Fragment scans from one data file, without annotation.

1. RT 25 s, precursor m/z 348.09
220.23 = 999, 120.71 = 850, 67.00 = 608

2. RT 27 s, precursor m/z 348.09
220.23 = 999, 88.04 = 851, 60.21 = 788, 153.51 = 777,
70.84 = 712, 57.63 = 692, 52.56 = 673, 100.27 = 670,
57.97 = 668, 50.13 = 594

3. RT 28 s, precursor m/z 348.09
216.74 = 999, 222.20 = 229, 85.46 = 215, 223.27 = 207,
55.16 = 197, 315.68 = 191, 91.66 = 186, 64.65 = 179

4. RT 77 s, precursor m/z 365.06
167.03 = 999, 135.01 = 230, 91.02 = 44

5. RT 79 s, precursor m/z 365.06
167.03 = 999, 135.01 = 135, 220.22 = 95, 60.64 = 66,
75.66 = 65, 76.59 = 64, 50.05 = 59, 140.32 = 59,
51.47 = 56, 76.04 = 55

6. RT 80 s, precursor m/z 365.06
167.03 = 999, 216.56 = 366, 97.19 = 62

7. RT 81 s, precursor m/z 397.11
167.03 = 999, 177.05 = 112, 331.12 = 87, 216.21 = 79,
283.10 = 41

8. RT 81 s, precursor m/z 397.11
167.03 = 999, 177.05 = 120, 283.10 = 117, 135.01 = 112,
207.01 = 50

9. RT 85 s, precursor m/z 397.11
283.10 = 999, 313.11 = 725, 331.12 = 710, 151.04 = 389,
301.11 = 233, 137.02 = 126, 161.06 = 126, 167.03 = 118,
295.10 = 112, 177.05 = 64, 216.22 = 61, 268.07 = 54,
179.07 = 49

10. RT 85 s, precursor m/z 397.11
136.02 = 999, 268.07 = 767, 161.06 = 665, 159.04 = 584,
109.03 = 479, 137.02 = 393, 151.04 = 313, 146.04 = 283,
279.07 = 261, 267.07 = 236, 108.02 = 187, 147.04 = 160,
158.04 = 158, 175.04 = 155, 149.06 = 136, 176.05 = 127,
251.07 = 126, 91.02 = 112, 135.01 = 107, 280.07 = 105,
283.10 = 102, 171.04 = 94, 189.05 = 92, 263.07 = 85,
173.06 = 68, 121.03 = 58, 122.04 = 58, 145.03 = 57,
123.04 = 57, 239.07 = 52, 177.05 = 48, 167.03 = 46,
143.05 = 44, 160.05 = 40

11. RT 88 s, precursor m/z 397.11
283.10 = 999, 151.04 = 568, 268.07 = 367, 313.11 = 363,
137.02 = 236, 161.06 = 231, 136.01 = 201, 177.05 = 180,
167.03 = 176, 159.04 = 165, 280.07 = 164, 176.05 = 133,
295.10 = 111, 173.06 = 102, 123.04 = 100, 109.03 = 94,
301.11 = 93, 147.04 = 54, 282.09 = 50, 279.07 = 46,
178.06 = 42, 298.08 = 40, 189.06 = 40

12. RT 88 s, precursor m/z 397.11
136.02 = 999, 268.07 = 967, 159.04 = 697, 161.06 = 673,
109.03 = 566, 137.02 = 402, 279.07 = 358, 267.07 = 317,
146.04 = 308, 151.04 = 261, 158.04 = 242, 108.02 = 241,
175.04 = 217, 91.02 = 205, 135.01 = 111, 263.07 = 106,
283.10 = 101, 147.04 = 95, 220.23 = 89, 121.03 = 88,
189.05 = 86, 149.06 = 80, 171.04 = 70, 280.07 = 66,
145.03 = 65, 176.05 = 59, 164.07 = 55, 360.28 = 53,
207.46 = 53, 123.04 = 52, 252.08 = 52, 160.05 = 50

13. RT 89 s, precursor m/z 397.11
136.02 = 999, 268.07 = 912, 161.06 = 803, 159.04 = 635,
109.03 = 559, 146.04 = 408, 279.06 = 378, 91.02 = 337,
137.02 = 310, 267.07 = 291, 135.01 = 185, 189.06 = 167,
147.04 = 142, 108.02 = 142, 151.04 = 130, 97.51 = 97,
236.00 = 97, 103.10 = 92, 167.03 = 92, 149.06 = 89,
197.75 = 87, 63.02 = 86, 92.01 = 83, 237.81 = 83,
280.07 = 83, 160.05 = 82, 212.38 = 82, 73.50 = 72

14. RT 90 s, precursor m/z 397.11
283.10 = 999, 151.04 = 470, 268.07 = 403, 313.11 = 318,
161.06 = 287, 137.02 = 263, 167.03 = 262, 280.07 = 118,
136.02 = 116, 177.05 = 93, 295.10 = 78, 159.04 = 72,
301.11 = 72, 279.07 = 66, 240.46 = 54, 54.41 = 53,
367.32 = 51, 93.25 = 51, 320.18 = 50, 79.61 = 49,
63.87 = 49, 67.31 = 49, 75.80 = 47, 192.69 = 47

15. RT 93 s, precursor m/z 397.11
283.10 = 999, 167.03 = 442, 151.04 = 370, 313.11 = 362,
268.07 = 356, 161.06 = 189, 220.23 = 126, 136.01 = 126,
137.02 = 116, 179.07 = 115, 280.07 = 111, 392.56 = 105,
316.66 = 93, 118.53 = 83, 199.45 = 80, 393.33 = 76,
86.53 = 74, 82.55 = 74, 73.86 = 72, 64.98 = 68

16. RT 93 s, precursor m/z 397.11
268.07 = 999, 136.02 = 864, 159.04 = 749, 161.06 = 270,
109.03 = 268, 203.42 = 241, 78.94 = 222, 305.12 = 220,
146.04 = 220, 267.07 = 220, 175.04 = 215, 276.71 = 201,
343.01 = 199, 181.86 = 198, 98.70 = 196, 65.14 = 195,
60.60 = 192, 59.23 = 191, 51.24 = 190

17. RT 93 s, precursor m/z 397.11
283.10 = 999, 313.11 = 660, 331.12 = 642, 216.21 = 555,
151.04 = 433, 167.03 = 428, 301.11 = 144, 137.02 = 117,
177.05 = 110, 161.06 = 106, 304.29 = 95, 374.75 = 93,
50.70 = 92, 74.32 = 92, 245.69 = 88, 197.18 = 87,
61.64 = 84, 233.45 = 84, 90.98 = 76

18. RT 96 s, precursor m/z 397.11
283.10 = 999, 216.22 = 705, 331.12 = 533, 313.11 = 379,
151.04 = 200, 301.11 = 195, 137.02 = 140, 167.03 = 137,
52.89 = 120, 56.86 = 116, 151.32 = 111, 252.64 = 101

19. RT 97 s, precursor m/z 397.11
136.02 = 999, 159.04 = 773, 268.07 = 680, 161.06 = 646,
220.23 = 572, 89.74 = 535, 387.88 = 522, 55.71 = 468,
91.02 = 466, 105.06 = 444, 52.90 = 441, 70.96 = 410

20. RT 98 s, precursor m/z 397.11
283.10 = 999, 313.11 = 958, 151.04 = 592, 216.23 = 465,
331.12 = 307, 216.21 = 290, 225.31 = 159, 132.62 = 144,
54.77 = 127

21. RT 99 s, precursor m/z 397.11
220.24 = 999, 136.02 = 985, 95.38 = 715, 138.31 = 667,
64.42 = 624, 125.08 = 623, 110.05 = 617, 266.72 = 579,
62.85 = 510

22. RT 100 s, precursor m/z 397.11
268.07 = 999, 136.02 = 649, 220.22 = 625, 77.49 = 481,
153.19 = 467, 67.83 = 464, 161.06 = 456, 143.83 = 452,
64.15 = 445, 65.45 = 428

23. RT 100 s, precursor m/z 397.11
216.22 = 999, 283.10 = 819, 331.12 = 792, 313.11 = 375,
167.03 = 235, 367.04 = 202, 330.36 = 201, 304.28 = 201,
123.42 = 189, 301.11 = 177, 250.10 = 172, 66.03 = 161

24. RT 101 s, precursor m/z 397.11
283.10 = 999, 268.07 = 266, 64.56 = 233, 59.89 = 223,
71.33 = 218, 390.46 = 218, 57.15 = 212, 151.04 = 212,
51.30 = 205, 135.59 = 199, 87.48 = 187, 114.40 = 187

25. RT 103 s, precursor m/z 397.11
220.22 = 999, 220.24 = 984, 278.33 = 873, 81.79 = 819,
214.93 = 756, 279.11 = 740, 292.81 = 724, 69.91 = 719,
50.39 = 645

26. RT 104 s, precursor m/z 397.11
283.10 = 999, 113.61 = 277, 134.65 = 267, 285.05 = 252,
91.66 = 245, 244.18 = 236, 111.90 = 229, 90.79 = 229,
102.75 = 214

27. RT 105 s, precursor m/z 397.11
283.10 = 999, 220.23 = 898, 313.18 = 737, 175.87 = 722,
131.21 = 690, 142.09 = 673, 74.65 = 668, 92.23 = 610

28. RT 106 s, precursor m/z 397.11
220.23 = 999, 354.35 = 588, 107.42 = 562, 313.53 = 559,
203.06 = 510, 122.19 = 490, 55.18 = 479, 52.66 = 478,
61.63 = 470

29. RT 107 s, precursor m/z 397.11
283.10 = 999, 220.23 = 793, 139.92 = 510, 154.30 = 494,
240.16 = 487, 138.98 = 481, 131.29 = 478, 195.98 = 477,
86.21 = 472, 52.66 = 471, 113.02 = 470, 54.91 = 466,
65.28 = 465, 73.30 = 462, 55.30 = 435, 52.31 = 431,
212.64 = 430, 67.07 = 430, 171.96 = 415

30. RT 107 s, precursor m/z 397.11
220.24 = 999, 102.50 = 685, 255.23 = 647, 267.55 = 638,
92.58 = 634, 100.11 = 595, 53.65 = 567

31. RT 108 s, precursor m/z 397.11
283.10 = 999, 220.24 = 771, 198.39 = 580, 110.58 = 523,
218.89 = 509, 71.39 = 478, 85.72 = 430, 329.20 = 422,
76.69 = 418

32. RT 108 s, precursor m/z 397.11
220.23 = 999, 254.73 = 831, 226.90 = 806, 87.12 = 745,
282.22 = 743, 74.12 = 741, 56.40 = 738, 65.66 = 736,
135.09 = 732, 54.39 = 638

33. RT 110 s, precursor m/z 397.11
220.24 = 999, 113.59 = 984, 91.29 = 890, 86.19 = 871,
241.63 = 868, 107.22 = 833, 177.05 = 831, 51.09 = 779,
145.40 = 761, 63.74 = 681

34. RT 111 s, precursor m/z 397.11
283.10 = 999, 146.26 = 523, 220.24 = 508, 111.10 = 459,
122.78 = 459, 85.18 = 457, 313.71 = 425, 289.55 = 423,
111.43 = 417, 102.46 = 404, 53.26 = 396, 69.12 = 385

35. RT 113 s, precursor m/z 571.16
145.03 = 999, 220.23 = 910, 128.62 = 583, 191.63 = 563,
186.96 = 550, 50.78 = 529, 163.73 = 519, 60.50 = 507

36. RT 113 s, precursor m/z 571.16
145.03 = 999, 313.11 = 576, 220.25 = 422, 63.03 = 258,
182.74 = 250, 73.37 = 245, 91.77 = 245, 337.23 = 241,
75.33 = 232, 54.15 = 213

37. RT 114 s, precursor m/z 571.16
216.25 = 999, 313.11 = 801, 182.88 = 221, 145.03 = 217,
56.73 = 213, 222.14 = 203, 102.86 = 201, 224.86 = 198,
513.54 = 197, 466.50 = 193, 150.98 = 193, 124.65 = 191,
141.54 = 190, 234.97 = 190, 274.01 = 189, 351.66 = 185,
51.30 = 176, 218.46 = 174, 150.78 = 171

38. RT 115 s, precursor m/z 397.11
220.25 = 999, 268.07 = 933, 72.98 = 793, 87.22 = 792,
81.67 = 777, 99.26 = 737, 102.79 = 736, 98.11 = 731,
127.09 = 730, 59.63 = 683, 59.69 = 680, 56.78 = 667

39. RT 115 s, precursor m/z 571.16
216.26 = 999, 216.23 = 604, 138.16 = 337, 129.54 = 301,
304.28 = 293, 220.69 = 267, 103.44 = 263, 60.73 = 255,
195.31 = 250

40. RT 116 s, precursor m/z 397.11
283.10 = 999, 313.11 = 869, 220.25 = 649, 331.12 = 644,
151.04 = 610, 77.08 = 537, 103.31 = 474, 51.81 = 462,
182.24 = 453
